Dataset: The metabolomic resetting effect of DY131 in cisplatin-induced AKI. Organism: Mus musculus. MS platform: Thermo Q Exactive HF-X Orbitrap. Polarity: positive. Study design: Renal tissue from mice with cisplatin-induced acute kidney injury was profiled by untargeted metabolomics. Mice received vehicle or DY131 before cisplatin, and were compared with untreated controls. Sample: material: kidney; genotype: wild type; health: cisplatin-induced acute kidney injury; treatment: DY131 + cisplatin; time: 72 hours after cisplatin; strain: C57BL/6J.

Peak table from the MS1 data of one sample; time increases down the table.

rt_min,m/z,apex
0.96,143.1,2.1e5
0.96,195.1,1.0e5
1.01,300.3,2.7e5
1.01,102.1,1.8e5
1.02,878.6,3.6e5
1.02,282.3,3.3e5
1.02,603.5,2.9e5
1.02,599.5,2.7e5
1.04,140.1,3.0e5
1.05,169.1,2.8e5
1.10,344.2,2.0e5
1.10,720.6,1.4e5
1.10,99.1,1.0e5
1.11,156.1,2.2e5
1.14,181.0,1.0e5
1.16,94.1,1.1e5
1.17,74.1,1.9e5
1.19,138.1,8.5e4
1.19,520.3,8.1e4
1.19,245.1,7.0e4
1.20,88.1,1.9e5
1.23,85.1,1.3e5
1.23,137.0,9.9e4
1.25,86.1,3.1e5
1.25,206.1,1.7e5
1.25,100.1,9.2e4
1.26,99.1,1.3e5
1.29,752.6,3.6e5
1.29,140.1,2.1e5
1.29,388.3,2.1e5
1.29,232.1,1.7e5
1.29,191.1,1.2e5
1.31,702.5,8.9e4
1.32,83.1,2.6e5
1.32,143.1,9.6e4
1.32,864.6,8.3e4
1.32,187.1,7.7e4
1.34,206.1,1.8e5
1.34,129.1,1.7e5
1.34,127.1,1.2e5
1.35,140.1,2.2e5
1.35,390.3,1.6e5
1.35,706.5,1.2e5
1.37,304.3,1.6e5
1.37,132.1,1.3e5
1.37,608.4,1.2e5
1.37,652.4,1.0e5
1.38,83.1,3.8e5
1.38,432.3,1.8e5
1.38,102.1,1.2e5
1.40,85.1,1.5e5
1.40,98.1,6.5e4
1.41,177.1,2.7e5
1.41,82.0,8.1e4
1.41,386.3,6.7e4
1.41,557.3,6.3e4
1.41,77.4,4.0e4
1.43,95.1,1.4e5
1.43,623.5,7.0e4
1.44,74.1,2.5e5
1.47,476.3,2.0e5
1.47,167.1,1.0e5
1.47,168.0,1.0e5
1.49,385.3,2.1e5
1.49,224.1,1.1e5
1.49,696.4,9.2e4
1.50,84.1,1.2e5
1.50,207.2,4.7e4
1.52,144.1,3.3e5
1.52,96.1,6.2e4
1.53,599.5,1.1e5
1.53,93.3,6.1e4
1.55,702.5,8.6e4
1.55,421.3,7.9e4
1.55,379.3,7.5e4
1.56,779.6,1.9e5
1.58,520.3,2.3e5
1.58,860.6,9.3e4
1.58,142.1,8.4e4
1.58,168.1,5.8e4
1.61,604.4,7.1e4
1.61,82.1,6.0e4
1.64,208.2,2.2e5
1.65,99.1,2.5e5
1.65,151.1,9.7e4
1.67,140.1,3.1e5
1.67,118.1,5.1e4
1.70,201.2,4.7e4
1.71,89.1,1.1e5
1.71,150.1,1.1e5
1.71,113.1,7.4e4
1.71,141.1,4.4e4
1.73,564.4,2.6e5
1.74,296.1,1.8e5
1.76,75.6,3.8e4
1.77,743.5,1.6e5
1.79,401.3,1.3e5
1.79,148.1,7.9e4
1.79,143.1,6.6e4
1.79,199.2,5.7e4
